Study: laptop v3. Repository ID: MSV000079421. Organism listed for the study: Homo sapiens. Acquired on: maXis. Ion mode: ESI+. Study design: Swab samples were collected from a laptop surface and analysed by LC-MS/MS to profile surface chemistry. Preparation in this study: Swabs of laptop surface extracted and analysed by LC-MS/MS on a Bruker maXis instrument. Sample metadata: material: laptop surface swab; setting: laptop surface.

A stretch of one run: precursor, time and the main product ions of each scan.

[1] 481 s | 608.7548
  608.753|100
  606.395|4
  606.160|5
  605.386|4
  588.797|4
  560.055|4
  542.393|4
  436.181|4
  401.934|4
  365.137|5
  362.928|4
  323.031|5
  312.264|4
  265.967|6
  226.951|10
  200.952|6
  197.972|6
  197.115|7
  158.964|5
  135.002|5
  129.990|5
  60.089|4

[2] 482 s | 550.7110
  550.709|100
  548.724|11
  507.502|11
  435.201|12
  385.175|11
  349.240|13
  348.995|11
  343.205|12
  333.944|16
  317.157|18
  313.196|11
  283.257|11
  278.956|15
  265.962|11
  247.175|15
  244.882|13
  242.923|12
  226.944|11
  197.976|14
  146.998|13
  129.984|12
  82.104|13

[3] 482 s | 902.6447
  902.635|100
  901.016|12
  702.845|24
  695.983|13
  694.850|13
  634.873|15
  498.905|17
  431.926|12
  430.912|27
  427.881|14
  366.152|13
  362.927|36
  354.897|12
  325.936|12
  294.937|19
  226.952|54
  220.104|12
  216.922|19
  158.964|13
  158.147|12
  115.113|14
  46.924|16

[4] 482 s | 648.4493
  648.443|100
  646.508|32
  646.443|27
  645.469|39
  642.810|24
  631.381|25
  616.504|30
  614.427|24
  580.158|25
  555.410|33
  407.308|26
  401.936|24
  365.138|24
  320.947|24
  317.859|27
  265.973|34
  243.937|40
  239.123|42
  226.951|75
  200.957|23
  197.079|24
  174.949|31

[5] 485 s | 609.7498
  609.753|100
  607.939|42
  607.682|23
  607.469|22
  607.409|27
  607.138|22
  606.402|24
  605.508|30
  592.886|22
  539.867|23
  434.214|27
  366.909|22
  329.208|37
  270.986|36
  265.974|22
  250.160|26
  244.923|28
  231.136|24
  226.946|24
  213.010|22
  200.953|34
  158.962|43

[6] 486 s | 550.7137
  550.706|100
  548.985|14
  548.327|11
  547.072|12
  534.489|12
  515.445|15
  505.453|11
  485.250|12
  346.992|11
  320.228|13
  315.223|16
  313.182|11
  306.807|11
  304.974|11
  269.074|12
  239.981|11
  237.998|12
  226.950|11
  214.994|12
  205.038|12
  197.020|12
  56.942|12

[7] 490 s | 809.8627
  797.152|31
  795.946|27
  772.778|30
  732.326|27
  537.918|36
  519.322|25
  475.960|25
  430.917|37
  402.918|25
  401.946|42
  365.970|33
  362.923|50
  320.865|28
  315.139|27
  282.966|27
  266.968|25
  265.964|65
  264.938|25
  226.952|100
  159.132|27
  149.035|26
  102.054|26

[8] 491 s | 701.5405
  698.555|11
  697.612|9
  697.519|14
  676.792|8
  616.406|8
  498.893|11
  466.279|9
  455.249|9
  430.913|15
  362.927|30
  294.934|8
  265.965|8
  227.953|26
  226.951|100
  226.166|8
  223.959|8
  217.070|8
  207.887|11
  197.976|14
  158.963|15
  129.999|8
  92.915|7

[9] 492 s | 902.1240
  902.134|100
  899.676|12
  899.632|9
  898.706|12
  897.582|9
  867.624|9
  770.844|13
  702.849|13
  634.873|20
  566.892|12
  498.896|9
  497.398|10
  447.892|9
  430.961|11
  430.915|25
  413.286|10
  362.927|19
  352.899|9
  294.930|12
  265.958|11
  259.022|9
  226.951|28

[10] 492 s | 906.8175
  903.872|18
  903.136|35
  902.633|39
  902.150|43
  795.445|16
  787.875|16
  702.865|23
  566.887|28
  557.010|15
  516.430|17
  473.923|16
  430.910|64
  401.941|27
  362.928|71
  321.133|15
  283.254|16
  267.973|21
  226.950|100
  216.926|27
  158.967|20
  129.988|25
  88.083|21

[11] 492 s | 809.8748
  807.614|34
  745.579|27
  702.857|33
  507.037|28
  495.740|34
  471.929|30
  430.913|33
  401.935|61
  362.921|33
  333.936|26
  311.232|27
  295.143|28
  270.982|28
  265.964|100
  264.146|34
  257.993|31
  227.953|27
  226.951|86
  214.155|28
  197.974|45
  158.963|27
  115.072|28

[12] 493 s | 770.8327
  768.572|11
  768.526|12
  744.461|14
  654.453|10
  637.462|11
  566.888|15
  538.192|10
  537.934|10
  453.892|11
  430.912|32
  401.943|14
  401.243|10
  362.929|26
  294.942|21
  292.920|11
  279.714|10
  265.967|13
  261.065|10
  227.946|13
  226.989|11
  226.953|100
  216.911|10

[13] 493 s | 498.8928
  413.197|10
  388.841|10
  387.016|11
  366.917|10
  363.076|9
  325.230|10
  308.055|12
  278.953|10
  265.959|11
  252.879|11
  230.922|12
  228.956|10
  227.952|13
  226.951|100
  204.782|10
  191.166|13
  184.887|14
  159.968|9
  158.965|46
  146.990|10
  142.944|9
  80.109|9

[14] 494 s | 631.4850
  631.485|36
  629.937|17
  629.763|14
  629.463|17
  628.770|16
  628.152|18
  609.744|15
  609.413|29
  609.099|19
  608.787|14
  608.749|27
  585.328|15
  561.457|20
  430.914|19
  391.264|13
  362.923|42
  347.292|14
  265.960|14
  227.946|17
  226.950|100
  219.918|16
  158.964|61

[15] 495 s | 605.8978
  604.060|23
  603.478|22
  602.586|19
  594.301|22
  542.190|19
  539.412|18
  538.402|34
  537.392|100
  365.144|38
  336.931|30
  311.124|19
  308.146|18
  298.034|21
  265.963|93
  233.212|21
  226.954|68
  213.115|20
  200.953|24
  184.885|18
  158.965|49
  147.998|19
  129.933|19

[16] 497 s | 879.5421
  822.058|10
  815.060|9
  776.531|13
  751.990|6
  718.539|6
  616.411|6
  538.401|9
  537.444|6
  537.395|23
  527.300|6
  401.937|8
  366.138|8
  365.138|100
  349.114|6
  333.963|7
  332.355|6
  265.962|21
  237.085|6
  226.949|23
  158.961|18
  129.988|10
  121.143|6

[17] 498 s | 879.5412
  859.099|8
  699.502|8
  646.384|8
  621.407|8
  541.028|9
  539.385|11
  537.396|28
  430.926|8
  427.820|8
  401.940|10
  367.146|12
  366.139|23
  365.135|100
  365.019|8
  362.920|11
  341.924|9
  336.010|8
  265.964|12
  243.098|10
  226.953|42
  158.962|10
  129.987|11

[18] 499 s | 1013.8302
  1011.709|21
  937.290|20
  719.167|18
  702.883|19
  554.361|22
  537.388|49
  498.871|31
  469.996|19
  469.936|36
  430.909|40
  401.946|19
  354.062|19
  336.985|19
  265.967|28
  249.145|18
  243.939|24
  226.953|100
  200.951|29
  197.981|18
  175.038|18
  158.962|21
  76.935|20

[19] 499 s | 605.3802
  603.426|18
  602.752|6
  602.405|6
  593.085|7
  592.074|6
  540.394|7
  539.388|9
  538.401|43
  537.396|100
  528.434|6
  481.377|8
  401.940|9
  336.916|8
  266.967|10
  265.962|18
  264.967|6
  226.954|15
  197.977|6
  179.182|6
  158.967|13
  129.987|9
  125.849|6

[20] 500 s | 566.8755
  564.923|12
  563.364|9
  544.485|9
  509.350|10
  430.932|9
  414.370|10
  362.918|26
  314.296|9
  311.222|11
  310.317|9
  301.221|11
  296.176|9
  294.946|17
  238.910|9
  237.143|15
  236.987|10
  227.951|9
  226.953|100
  216.935|9
  158.963|41
  129.990|9
  123.120|12

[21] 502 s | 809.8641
  807.544|23
  802.987|23
  648.135|30
  600.878|24
  538.393|28
  537.390|100
  498.898|23
  469.919|39
  455.367|22
  437.203|23
  430.912|38
  404.999|25
  401.935|51
  380.750|30
  362.933|44
  265.963|63
  231.128|22
  226.952|92
  212.106|22
  197.981|34
  166.059|26
  129.995|24

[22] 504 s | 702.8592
  700.526|8
  700.484|10
  609.090|7
  592.872|6
  567.122|7
  498.977|8
  498.515|8
  431.922|7
  430.912|22
  427.865|7
  381.733|8
  362.927|24
  342.178|7
  321.867|10
  294.940|7
  265.965|6
  226.952|100
  216.911|6
  197.973|10
  192.913|7
  158.963|22
  129.992|9

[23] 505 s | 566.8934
  565.040|8
  564.567|7
  546.544|7
  529.009|8
  430.921|9
  362.926|22
  310.110|8
  304.810|9
  295.013|8
  278.053|8
  265.965|14
  231.088|8
  229.094|9
  226.951|100
  222.959|7
  220.030|7
  190.018|9
  159.965|8
  158.963|54
  140.970|8
  129.986|7
  111.019|8

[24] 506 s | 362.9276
  361.234|27
  361.153|12
  360.228|22
  320.327|12
  293.178|12
  261.148|12
  260.137|21
  254.114|18
  252.117|20
  243.106|17
  228.959|12
  226.949|68
  208.030|15
  206.159|17
  205.106|13
  158.962|100
  156.979|18
  129.992|16
  122.022|13
  97.089|18
  90.979|17
  81.102|13

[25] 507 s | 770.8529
  767.625|14
  767.566|15
  634.866|12
  563.307|12
  498.894|16
  483.188|12
  468.242|12
  430.912|52
  387.285|14
  362.926|49
  294.943|17
  276.143|12
  265.961|15
  226.952|100
  215.149|15
  203.064|12
  194.996|12
  184.071|16
  174.071|12
  158.961|17
  128.865|12
  90.977|12

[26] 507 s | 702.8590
  700.483|10
  699.567|7
  699.465|7
  686.129|9
  683.449|8
  647.785|9
  498.977|8
  485.771|9
  439.134|9
  430.911|25
  429.858|9
  363.925|8
  362.926|13
  358.235|10
  304.968|11
  271.045|8
  265.966|20
  226.951|100
  158.961|20
  156.942|7
  156.116|9
  129.985|11

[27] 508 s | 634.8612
  632.498|19
  632.428|13
  631.511|15
  631.462|11
  609.170|11
  609.071|16
  604.408|13
  592.466|11
  430.907|12
  402.986|11
  367.081|13
  364.936|20
  362.930|27
  347.220|13
  337.116|19
  303.940|12
  284.178|13
  265.963|25
  226.950|100
  158.993|11
  158.964|67
  87.013|12

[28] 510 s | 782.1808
  782.188|100
  780.610|28
  780.553|32
  779.685|30
  779.617|25
  779.501|21
  771.882|20
  768.758|18
  744.549|17
  728.134|19
  629.434|18
  579.902|17
  557.879|19
  504.886|17
  430.921|20
  372.919|22
  330.885|18
  306.971|17
  263.132|17
  226.950|60
  210.961|21
  129.988|17

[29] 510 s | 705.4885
  705.480|21
  703.512|19
  703.009|8
  702.510|8
  702.471|12
  702.215|11
  673.846|9
  652.192|9
  637.784|8
  611.385|9
  431.914|10
  430.916|29
  368.787|8
  365.158|10
  362.926|23
  294.942|8
  265.963|19
  226.952|100
  217.172|7
  171.141|8
  158.997|8
  158.965|13

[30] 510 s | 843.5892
  843.590|100
  841.643|8
  840.780|7
  840.679|10
  840.532|7
  839.631|10
  802.219|8
  701.846|7
  674.889|9
  653.706|7
  567.326|8
  469.932|9
  366.129|7
  362.923|12
  265.965|14
  258.981|7
  226.949|16
  216.919|7
  199.762|8
  197.967|10
  140.124|8
  90.979|7

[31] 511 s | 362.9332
  361.232|13
  360.235|24
  349.344|10
  348.241|12
  322.285|16
  317.154|8
  306.208|11
  294.218|9
  287.146|12
  226.951|56
  221.209|8
  213.984|11
  209.102|11
  207.028|16
  206.762|9
  188.929|9
  158.963|100
  147.005|10
  142.987|12
  129.988|10
  100.938|12
  90.973|11

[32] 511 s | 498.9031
  457.101|11
  456.298|11
  366.141|10
  365.161|11
  362.928|16
  329.872|10
  313.264|10
  304.981|10
  230.922|9
  227.955|12
  226.954|100
  226.915|10
  206.105|11
  181.914|10
  158.989|15
  158.966|70
  151.965|12
  148.986|10
  138.028|10
  109.125|11
  98.968|9
  49.073|9

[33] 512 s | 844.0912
  844.091|100
  842.230|10
  841.908|10
  841.673|10
  841.104|8
  829.792|9
  741.020|9
  474.300|8
  469.927|15
  430.910|15
  420.913|13
  401.947|15
  394.947|11
  376.792|8
  363.979|8
  362.926|13
  265.963|30
  265.213|10
  226.954|46
  147.104|9
  129.988|10
  95.989|9

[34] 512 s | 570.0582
  570.057|100
  566.611|18
  549.321|13
  503.210|15
  470.414|15
  363.930|18
  362.927|26
  308.146|15
  294.980|15
  294.931|14
  265.967|17
  250.740|13
  247.942|14
  231.064|14
  228.956|15
  227.954|14
  226.950|82
  224.075|17
  213.022|13
  189.033|13
  158.964|44
  92.974|14

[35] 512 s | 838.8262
  836.094|11
  835.569|14
  808.958|9
  804.095|9
  775.051|9
  773.579|9
  737.154|9
  498.902|14
  497.464|9
  430.914|23
  415.270|11
  412.858|11
  371.255|9
  362.924|34
  334.945|9
  313.038|9
  227.952|9
  226.951|100
  217.058|11
  216.926|9
  158.963|33
  135.926|9

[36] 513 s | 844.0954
  844.093|100
  841.774|7
  841.666|6
  841.540|6
  824.255|6
  761.750|6
  749.195|6
  544.401|7
  504.224|6
  498.907|7
  469.926|7
  430.908|9
  371.219|7
  362.929|9
  327.086|6
  311.176|6
  294.941|8
  266.962|7
  265.955|12
  226.952|11
  179.007|6
  158.963|9

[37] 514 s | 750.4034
  748.183|14
  725.522|13
  724.837|14
  713.455|16
  712.383|30
  711.380|69
  710.382|89
  709.380|100
  695.345|18
  693.354|24
  686.425|16
  685.444|31
  654.326|17
  653.330|14
  521.231|15
  413.129|13
  333.066|16
  302.174|13
  271.059|14
  265.961|19
  226.950|21
  219.096|14

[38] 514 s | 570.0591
  570.055|100
  567.885|13
  567.276|10
  566.573|13
  530.067|12
  504.291|10
  491.816|11
  439.264|11
  431.918|10
  300.014|10
  295.013|11
  287.004|11
  284.275|10
  230.983|10
  226.952|70
  219.956|10
  217.081|11
  197.973|10
  159.004|11
  158.964|57
  142.897|9
  129.985|11

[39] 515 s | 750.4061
  716.296|7
  712.391|17
  711.386|50
  710.379|44
  709.383|100
  709.145|8
  694.350|15
  693.351|16
  685.430|19
  677.331|8
  655.315|9
  653.298|10
  619.411|8
  580.977|7
  504.796|8
  487.187|10
  447.155|9
  387.219|8
  332.147|10
  331.144|11
  315.067|8
  251.086|10

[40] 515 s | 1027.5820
  686.443|6
  685.437|25
  651.496|6
  430.911|11
  401.937|11
  367.138|8
  366.138|38
  365.135|100
  364.852|6
  363.224|8
  362.923|7
  362.248|7
  351.041|6
  294.935|5
  285.040|7
  281.890|5
  265.961|14
  243.950|6
  226.954|32
  226.918|5
  158.966|7
  129.094|7

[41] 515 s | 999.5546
  997.706|13
  702.846|8
  692.821|12
  686.441|8
  685.444|28
  490.886|9
  431.933|8
  430.904|8
  362.930|13
  352.904|8
  339.120|12
  338.107|22
  337.105|100
  337.051|8
  335.216|8
  335.188|13
  334.166|8
  304.979|9
  265.955|18
  232.132|8
  226.953|18
  177.046|8

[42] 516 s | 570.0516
  570.059|100
  568.089|7
  547.533|8
  543.812|7
  498.889|7
  430.900|9
  362.925|20
  301.200|7
  272.202|9
  265.961|22
  259.109|8
  235.096|7
  230.010|10
  228.951|13
  228.210|9
  226.986|8
  226.953|26
  226.888|7
  216.926|7
  197.974|7
  195.024|9
  158.964|24

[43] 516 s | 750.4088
  725.843|7
  724.856|7
  713.389|13
  712.387|22
  711.379|37
  710.387|68
  709.381|100
  695.440|7
  695.346|12
  694.346|9
  693.345|26
  685.436|16
  655.320|12
  487.186|8
  449.127|7
  447.158|7
  431.108|7
  387.213|11
  334.073|8
  331.145|11
  226.950|8
  219.087|8

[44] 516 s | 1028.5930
  1025.175|6
  809.855|6
  686.435|19
  685.501|8
  685.431|20
  663.955|6
  498.892|8
  430.920|7
  393.939|6
  385.929|6
  367.205|7
  366.136|38
  365.137|100
  362.928|8
  362.222|8
  265.962|8
  256.971|6
  243.103|13
  226.954|31
  216.929|6
  158.965|7
  54.976|7

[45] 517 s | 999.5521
  966.945|16
  926.660|15
  863.492|20
  687.443|22
  686.447|29
  685.432|80
  583.242|16
  446.979|15
  413.250|15
  401.931|20
  362.931|36
  339.287|16
  339.177|16
  338.108|32
  337.194|23
  337.104|100
  295.239|15
  265.962|64
  243.936|15
  226.954|66
  218.913|17
  215.067|15

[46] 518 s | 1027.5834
  1005.891|7
  992.083|7
  702.850|6
  686.437|19
  685.426|17
  474.958|7
  401.938|11
  369.300|9
  367.138|17
  366.135|34
  365.136|100
  364.920|7
  362.931|7
  362.255|7
  305.168|7
  267.244|7
  265.963|13
  226.953|35
  158.966|14
  144.035|7
  129.989|8
  83.116|7

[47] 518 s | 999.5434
  996.783|16
  996.685|16
  738.472|15
  703.901|14
  686.430|31
  685.435|44
  652.008|14
  634.873|15
  383.222|15
  362.930|19
  345.035|15
  341.266|18
  338.114|14
  337.203|24
  337.164|28
  337.105|100
  333.198|23
  322.881|15
  304.976|21
  265.966|28
  226.955|21
  158.972|16

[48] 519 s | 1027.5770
  1027.589|6
  686.440|6
  685.439|12
  430.914|14
  401.936|7
  388.837|6
  367.136|10
  366.140|24
  365.135|100
  364.655|7
  362.927|19
  362.246|6
  360.146|6
  349.906|6
  265.964|9
  248.095|6
  226.954|22
  197.235|6
  190.892|6
  152.880|7
  132.922|8
  129.983|6

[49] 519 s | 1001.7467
  1001.742|27
  999.777|16
  932.747|8
  741.870|9
  725.999|7
  686.445|7
  685.437|12
  663.858|8
  566.879|9
  430.909|7
  389.288|8
  362.918|15
  357.908|7
  351.079|7
  341.223|8
  338.109|18
  337.105|100
  320.990|7
  265.961|15
  226.950|26
  198.247|8
  192.006|7

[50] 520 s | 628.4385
  628.436|100
  626.430|16
  625.637|21
  625.385|11
  625.330|14
  624.743|14
  623.496|12
  617.700|17
  609.091|17
  603.397|18
  598.371|13
  595.432|13
  579.445|13
  560.512|12
  487.307|11
  430.923|11
  421.877|14
  362.923|14
  284.990|13
  226.954|35
  218.921|15
  197.970|16

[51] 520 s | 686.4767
  684.906|61
  684.529|83
  684.459|61
  684.266|65
  683.547|80
  667.461|68
  662.670|57
  628.786|60
  628.103|64
  587.158|60
  585.550|58
  562.680|69
  511.026|57
  501.170|68
  498.901|82
  496.866|67
  430.944|63
  371.231|58
  270.976|100
  243.939|68
  236.993|58
  226.950|74

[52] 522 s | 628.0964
  628.097|100
  625.949|17
  625.416|25
  625.295|15
  621.437|15
  609.086|30
  591.391|14
  559.011|14
  556.860|15
  491.874|15
  423.193|13
  422.988|14
  407.927|14
  347.225|14
  332.250|13
  269.264|16
  265.978|13
  243.937|15
  226.949|37
  218.916|13
  216.996|16
  158.967|24

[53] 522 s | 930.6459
  930.653|100
  928.729|22
  928.094|25
  927.693|26
  927.677|27
  888.584|22
  844.615|23
  817.515|22
  723.542|26
  702.876|22
  498.908|22
  430.915|30
  365.156|22
  362.920|40
  359.226|23
  352.895|23
  332.054|22
  294.939|27
  289.212|22
  265.140|33
  226.951|64
  176.917|27

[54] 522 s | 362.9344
  361.259|26
  360.221|50
  348.167|41
  347.244|26
  322.171|33
  319.325|31
  316.184|25
  288.174|30
  278.143|29
  274.988|26
  254.196|31
  237.962|40
  232.211|31
  226.950|42
  217.114|26
  194.111|26
  165.087|39
  163.072|31
  158.965|100
  153.077|32
  116.049|27
  90.990|27

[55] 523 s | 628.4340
  628.437|100
  626.447|14
  625.633|8
  625.426|14
  570.053|12
  563.491|10
  556.864|11
  487.342|10
  377.966|11
  364.108|10
  355.077|8
  311.302|10
  301.214|8
  268.155|11
  256.907|9
  247.967|8
  233.073|8
  226.960|11
  218.916|10
  158.961|11
  129.982|8
  118.100|11

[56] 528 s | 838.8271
  836.572|10
  835.729|8
  832.800|8
  773.202|9
  702.847|13
  686.353|7
  640.090|8
  636.512|8
  634.872|11
  566.892|18
  537.913|8
  498.896|8
  469.906|10
  430.914|47
  401.935|10
  362.927|24
  356.284|8
  340.958|7
  265.964|18
  226.950|100
  173.073|7
  158.967|14

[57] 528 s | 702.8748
  701.029|6
  700.571|11
  699.489|8
  681.776|7
  680.479|11
  678.126|7
  667.474|9
  634.886|6
  631.544|7
  535.354|6
  432.914|8
  430.913|27
  365.137|6
  362.926|22
  294.940|10
  265.962|19
  228.950|8
  227.022|6
  226.950|100
  197.990|6
  158.964|24
  61.930|6

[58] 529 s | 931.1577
  931.157|100
  929.640|13
  929.411|11
  928.720|11
  928.605|10
  927.987|12
  927.700|19
  918.410|9
  844.069|16
  624.827|9
  605.890|10
  596.844|9
  578.932|9
  430.921|19
  371.238|10
  362.926|20
  326.946|12
  296.111|9
  265.963|17
  226.953|28
  218.913|11
  173.013|10

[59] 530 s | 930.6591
  930.652|100
  928.704|19
  928.618|9
  927.712|18
  892.620|9
  861.583|10
  658.443|12
  566.905|9
  531.005|10
  508.928|9
  469.923|18
  387.908|9
  362.931|10
  353.058|10
  294.945|10
  273.069|10
  266.988|10
  265.963|17
  228.968|9
  226.951|19
  158.966|14
  89.075|10

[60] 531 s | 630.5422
  628.949|10
  628.765|63
  628.529|6
  628.432|100
  628.239|6
  628.201|9
  628.100|56
  627.761|6
  627.629|7
  627.447|14
  601.756|5
  563.482|6
  430.916|11
  362.926|14
  297.179|5
  294.938|13
  272.057|6
  241.175|6
  226.951|46
  217.070|6
  158.964|10
  73.990|5

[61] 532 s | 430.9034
  429.319|11
  428.338|8
  428.301|10
  365.135|11
  364.214|9
  363.178|13
  322.152|8
  312.855|9
  311.997|12
  283.270|12
  265.963|9
  255.056|14
  245.122|10
  237.005|13
  228.962|11
  226.949|100
  191.183|11
  189.906|11
  189.047|11
  161.016|11
  159.968|10
  158.964|34

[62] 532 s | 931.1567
  931.153|100
  928.708|25
  927.732|27
  913.414|16
  893.614|14
  802.324|14
  729.926|14
  726.808|15
  674.371|17
  673.881|14
  624.839|13
  614.935|14
  566.899|14
  564.227|14
  362.920|13
  327.230|14
  326.942|13
  311.934|13
  311.008|14
  265.969|29
  226.950|22
  201.065|15

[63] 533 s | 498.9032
  497.308|11
  497.259|12
  496.812|11
  493.692|9
  430.922|15
  415.054|14
  367.180|11
  340.102|11
  325.204|12
  296.083|12
  294.945|10
  281.215|10
  226.950|100
  226.842|12
  220.983|10
  197.978|11
  188.219|10
  160.963|10
  158.965|62
  127.003|10
  120.919|14
  90.990|12
